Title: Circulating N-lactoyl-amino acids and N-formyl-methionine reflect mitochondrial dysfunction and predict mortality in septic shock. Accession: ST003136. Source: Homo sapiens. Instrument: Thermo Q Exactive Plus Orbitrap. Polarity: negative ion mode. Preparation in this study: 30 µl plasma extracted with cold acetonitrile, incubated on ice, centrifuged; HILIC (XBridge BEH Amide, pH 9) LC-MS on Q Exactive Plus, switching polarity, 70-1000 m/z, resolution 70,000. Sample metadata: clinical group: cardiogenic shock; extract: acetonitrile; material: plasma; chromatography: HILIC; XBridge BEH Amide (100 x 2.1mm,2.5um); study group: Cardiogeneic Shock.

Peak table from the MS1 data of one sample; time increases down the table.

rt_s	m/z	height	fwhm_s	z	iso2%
361	482.074	1.2e5	8	-	-
361	124.047	1.1e5	9	-	-
362	377.056	2.0e5	12	-	-
362	176.044	1.6e5	9	-	-
362	111.020	1.4e5	11	-	-
363	140.993	5.9e5	8	-	-
363	319.052	4.0e5	6	-	-
363	113.036	1.9e5	8	-	-
363	340.050	1.6e5	12	-	-
363	483.059	1.4e5	5	-	-
364	635.991	3.1e5	18	-	-
364	401.055	2.4e5	5	-	-
364	304.853	1.6e5	8	-	-
366	108.007	2.3e5	32	-	-
366	332.084	2.3e5	7	-	-
367	228.049	4.8e5	5	-	-
367	338.095	4.4e5	5	-	-
367	332.035	4.2e5	6	-	-
367	141.043	3.7e5	16	-	-
367	179.038	3.7e5	9	-	-
367	352.997	3.1e5	5	-	-
367	414.037	3.1e5	5	-	-
367	420.098	3.1e5	6	-	-
367	174.037	1.9e5	32	-	-
367	290.023	1.5e5	8	-	-
367	215.010	9.0e4	6	-	-
368	329.988	1.9e5	22	-	-
369	647.972	3.9e5	10	-	-
369	860.995	3.3e5	20	-	-
369	141.032	3.2e5	15	-	-
369	81.991	2.9e5	32	-	-
369	897.945	2.1e5	20	2	-
369	304.963	1.6e5	13	-	-
369	123.026	1.6e5	16	-	-
369	504.971	1.5e5	8	-	-
369	396.972	1.3e5	12	-	-
369	733.941	1.2e5	7	-	-
370	721.959	4.7e5	9	-	-
370	304.845	4.3e5	10	-	-
370	803.962	4.3e5	9	-	-
